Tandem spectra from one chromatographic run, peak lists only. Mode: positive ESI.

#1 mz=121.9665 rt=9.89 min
# mz  Intensity
121.0896  7
121.9658  89
122.0691  55
122.0958  100

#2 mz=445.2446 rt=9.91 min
# mz  Intensity
87.9734  6
107.9671  7
147.0128  6
184.2139  6
195.9695  17
202.0493  5
217.0866  5
218.8345  5
226.9435  9
243.9490  5
259.0378  5
263.9569  12
303.9557  5
331.9456  7
373.2273  5
399.2407  11
401.1132  6
402.0179  6
403.0178  6
443.2324  10
443.3373  28
445.2407  100

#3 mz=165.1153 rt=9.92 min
# mz  Intensity
82.0647  5
84.0462  12
85.0380  4
122.0745  4
123.9648  3
124.0867  100
125.0717  3
125.0888  10
147.0942  3
148.0887  19

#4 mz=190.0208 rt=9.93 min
# mz  Intensity
87.9777  17
94.0743  5
104.0070  100
104.0428  9
105.0052  12
122.0274  9
131.0646  5
147.0158  12
148.0950  14
149.0743  6

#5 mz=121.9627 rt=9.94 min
# mz  Intensity
79.0580  9
105.0741  4
121.9655  100

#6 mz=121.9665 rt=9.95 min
# mz  Intensity
108.0682  5
121.9658  100

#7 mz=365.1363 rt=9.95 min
# mz  Intensity
80.9292  7
90.9760  85
123.0403  6
158.9636  18
159.9673  6
184.8936  6
190.0213  7
208.0390  6
209.1305  6
226.9547  53
247.0699  7
253.1120  10
295.1286  9
298.9699  7
308.1509  6
317.9601  7
319.1640  8
349.1307  6
363.1513  10
363.2079  6
363.2487  6
365.1363  100

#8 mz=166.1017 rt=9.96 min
# mz  Intensity
81.0307  3
83.0605  5
84.0438  2
107.0593  3
108.0579  2
109.0767  2
118.0497  1
120.0584  2
123.0917  3
124.0864  78
125.0842  17
127.0637  2
137.0916  1
148.0697  1
148.0929  3
149.0813  3
164.1254  2
166.0987  100

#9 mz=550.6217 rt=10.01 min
# mz  Intensity
87.9752  6
107.9644  6
120.9895  6
148.0835  16
158.9704  6
186.8850  7
191.0184  6
226.9604  10
243.9524  8
293.1700  6
295.9028  7
298.3522  10
321.8503  6
347.1537  7
476.9436  6
487.3790  6
495.2827  6
547.3457  7
547.4073  9
547.5213  6
548.5760  7
550.6256  100

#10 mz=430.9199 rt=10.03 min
# mz  Intensity
90.9758  14
99.0429  5
101.0695  6
110.9866  6
158.9636  40
189.9968  6
211.0802  5
226.9153  7
226.9515  100
227.9574  5
235.9702  8
275.0822  6
293.0151  8
297.1616  5
316.0500  9
317.0626  5
363.1579  9
388.9993  7
428.2555  10
428.3081  22
429.2706  11
429.3132  24

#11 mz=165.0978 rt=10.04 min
# mz  Intensity
83.0570  7
98.0939  4
104.9911  4
107.0598  3
122.0695  4
123.1011  6
124.0860  100
125.0741  16
125.0942  5
136.1033  4
148.0658  4
148.0863  5
149.0855  8

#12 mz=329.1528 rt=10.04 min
# mz  Intensity
90.9753  100
124.0847  20
125.0179  51
136.0278  28
137.0670  21
139.1105  28
158.9648  71
181.0809  35
183.0625  23
192.0753  28
197.0781  29
207.1293  22
237.0965  26
240.2823  38
241.0989  26
267.2424  33
282.2850  28
283.1542  68
293.0663  26
327.1167  20
327.1501  37
327.2065  36

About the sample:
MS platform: impact
Run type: blank
Method: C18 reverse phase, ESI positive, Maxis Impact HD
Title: Malawi Legume Study
